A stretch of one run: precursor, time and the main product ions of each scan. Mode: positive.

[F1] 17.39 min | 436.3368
[88.1133, 0.09] | [263.0533, 0.25] | [271.9788, 0.13] | [279.1570, 0.03] | [348.0288, 0.31] | [391.2782, 0.31] | [419.3149, 0.04] | [436.3382, 1.00]

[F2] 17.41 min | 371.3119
[59.0620, 0.94] | [88.1129, 0.27] | [89.1124, 0.36] | [111.0428, 0.15] | [129.0534, 0.86] | [177.0905, 0.13] | [206.9971, 0.54] | [208.9527, 0.55] | [223.0998, 0.42] | [245.1036, 0.15] | [251.9699, 0.90] | [265.9854, 0.93] | [270.0661, 0.16] | [288.9839, 0.48] | [288.9940, 0.16] | [289.1098, 0.80] | [310.9453, 0.33] | [310.9615, 0.50] | [310.9838, 0.17] | [311.0035, 1.00] | [311.0448, 0.67] | [311.1295, 0.33] | [336.2263, 0.69] | [353.9802, 0.36] | [355.0671, 0.36]

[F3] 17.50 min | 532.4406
[89.0601, 0.05] | [133.0864, 0.11] | [143.0151, 0.12] | [165.0891, 0.06] | [177.1098, 0.06] | [233.1892, 0.13] | [277.2149, 0.21] | [321.2399, 0.08] | [329.2140, 0.24] | [403.2288, 0.27] | [515.3570, 1.00] | [515.4103, 0.77]

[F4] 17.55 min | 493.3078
[102.1279, 0.75] | [103.1314, 0.15] | [476.2990, 0.05] | [493.3125, 1.00]

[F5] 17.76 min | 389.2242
[104.9890, 0.05] | [105.0289, 0.07] | [181.0474, 0.05] | [204.9741, 0.08] | [220.9719, 0.09] | [263.0166, 0.61] | [263.0507, 0.04] | [284.9914, 0.04] | [302.9680, 0.06] | [345.0182, 1.00] | [389.2297, 0.84]

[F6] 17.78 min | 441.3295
[59.0661, 0.15] | [88.1131, 0.05] | [128.9526, 0.03] | [227.0599, 0.06] | [232.9947, 0.04] | [258.9490, 0.05] | [260.9475, 0.05] | [260.9607, 0.16] | [261.0259, 0.27] | [274.8963, 0.07] | [276.9489, 0.05] | [292.9907, 0.07] | [294.9739, 0.05] | [298.9486, 0.35] | [309.0609, 0.07] | [320.9658, 0.05] | [338.9960, 0.05] | [358.9567, 0.17] | [378.9952, 0.05] | [380.9540, 0.74] | [381.0602, 0.08] | [397.0517, 0.11] | [441.3351, 1.00]

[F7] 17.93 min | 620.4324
[177.1140, 0.06] | [233.1874, 0.12] | [491.2747, 0.02] | [603.3926, 0.08] | [603.4108, 0.16] | [620.4365, 1.00]

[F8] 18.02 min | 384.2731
[57.0719, 0.05] | [73.0295, 0.04] | [175.9176, 0.15] | [201.9732, 0.06] | [217.9680, 0.37] | [218.9493, 0.03] | [255.1208, 0.22] | [261.9518, 0.04] | [288.9304, 0.45] | [323.9949, 0.11] | [384.2733, 1.00]

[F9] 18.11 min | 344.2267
[88.1125, 0.05] | [98.9837, 0.49] | [174.9893, 0.31] | [229.1005, 0.05] | [250.9952, 0.35] | [283.8971, 0.05] | [327.0056, 0.95] | [327.0756, 1.00] | [327.2025, 0.27] | [344.2219, 0.32]

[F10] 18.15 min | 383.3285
[130.9320, 0.30] | [154.9271, 0.11] | [158.9589, 0.08] | [172.9404, 0.06] | [172.9794, 0.29] | [174.9196, 0.07] | [180.9778, 0.07] | [198.9520, 0.05] | [200.9370, 0.07] | [201.0124, 0.16] | [216.9684, 0.05] | [218.9120, 0.14] | [218.9457, 0.24] | [234.9783, 0.11] | [256.9677, 0.10] | [257.0016, 0.08] | [260.9818, 0.05] | [262.9065, 0.09] | [262.9334, 0.08] | [262.9612, 0.14] | [271.1505, 0.10] | [278.9706, 0.09] | [322.9482, 0.07] | [322.9664, 0.07] | [322.9887, 0.77] | [338.9919, 0.11] | [339.0092, 0.12] | [383.3314, 1.00]

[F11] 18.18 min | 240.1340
[127.0840, 0.50] | [195.1235, 0.08] | [223.1082, 0.15] | [223.1203, 0.20] | [240.1368, 1.00]

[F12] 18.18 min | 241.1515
[98.9741, 0.34] | [140.0021, 0.07] | [180.8907, 0.09] | [180.9760, 1.00] | [241.1511, 0.21]

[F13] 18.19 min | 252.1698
[101.0624, 0.13] | [102.1279, 0.13] | [109.0383, 0.35] | [121.0250, 0.07] | [131.0702, 0.37] | [168.1146, 0.42] | [169.0933, 0.25] | [235.1093, 0.30] | [235.1256, 0.20] | [235.1624, 0.50] | [235.1697, 0.67] | [252.1722, 1.00]

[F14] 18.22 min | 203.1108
[82.9988, 0.28] | [101.0064, 0.25] | [143.0152, 0.31] | [143.0535, 1.00] | [203.1136, 0.09]

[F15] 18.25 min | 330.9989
[80.9753, 0.02] | [91.0522, 0.09] | [98.9834, 0.29] | [149.0263, 0.03] | [175.0038, 0.13] | [206.0853, 0.03] | [253.0012, 0.38] | [314.1508, 0.51] | [331.0022, 1.00]

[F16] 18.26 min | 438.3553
[100.1133, 0.06] | [100.1212, 0.03] | [256.9585, 0.05] | [257.9550, 0.21] | [438.3572, 1.00]

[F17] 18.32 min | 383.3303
[77.0391, 0.09] | [112.9234, 0.22] | [130.9337, 0.47] | [154.9347, 0.10] | [172.9454, 0.10] | [172.9612, 0.07] | [172.9765, 0.34] | [174.9157, 0.14] | [180.9762, 0.17] | [218.9482, 0.37] | [256.9670, 0.12] | [262.9032, 0.13] | [278.9665, 0.26] | [322.9922, 1.00] | [339.0023, 0.24] | [339.0464, 0.05]

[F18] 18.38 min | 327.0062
[98.9863, 0.88] | [127.0881, 0.04] | [174.9928, 0.91] | [174.9980, 0.30] | [198.1276, 0.16] | [251.0027, 0.89] | [282.9482, 0.19] | [327.0055, 1.00]

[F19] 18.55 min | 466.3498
[100.1128, 0.12] | [239.9150, 0.07] | [257.9574, 0.08] | [258.0016, 0.06] | [283.9023, 0.14] | [283.9214, 0.04] | [301.9622, 0.08] | [345.9844, 0.07] | [405.9944, 0.12] | [466.3557, 1.00]

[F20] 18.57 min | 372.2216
[311.9274, 0.13] | [327.1910, 0.17] | [355.1053, 0.52] | [355.1939, 1.00] | [372.2178, 0.55]

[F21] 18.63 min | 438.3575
[100.1099, 0.16] | [102.1285, 0.03] | [256.9580, 0.46] | [257.9646, 0.30] | [272.0087, 0.05] | [317.9670, 0.05] | [318.0035, 0.07] | [438.3550, 1.00]

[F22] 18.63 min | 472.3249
[121.0638, 0.06] | [315.1780, 0.17] | [343.1773, 0.06] | [472.3253, 1.00]

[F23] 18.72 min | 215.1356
[98.9744, 0.10] | [112.9240, 0.98] | [113.9493, 0.69] | [154.9331, 0.88] | [154.9777, 1.00] | [172.9418, 0.32] | [173.1274, 0.69] | [196.9431, 0.39] | [215.1376, 0.29]

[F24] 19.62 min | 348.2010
[98.9835, 0.53] | [113.0598, 0.11] | [174.9904, 0.10] | [176.9904, 0.34] | [252.9955, 0.26] | [254.9928, 0.18] | [294.8988, 0.07] | [331.0023, 1.00] | [348.2005, 0.15]

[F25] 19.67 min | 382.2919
[88.1144, 0.32] | [100.1069, 0.08] | [172.9409, 0.56] | [173.9464, 0.22] | [213.1243, 0.06] | [215.9514, 0.12] | [217.9277, 1.00] | [217.9617, 0.25] | [259.9730, 0.48] | [260.9568, 0.38] | [261.9635, 0.21] | [321.9791, 0.53]

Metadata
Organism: Rattus norvegicus
This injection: strain: high capacity runner (HCR); method: positive mode; material: isolated skeletal muscle mitochondria (gastrocnemius); treatment: rest (no exercise)
Dataset: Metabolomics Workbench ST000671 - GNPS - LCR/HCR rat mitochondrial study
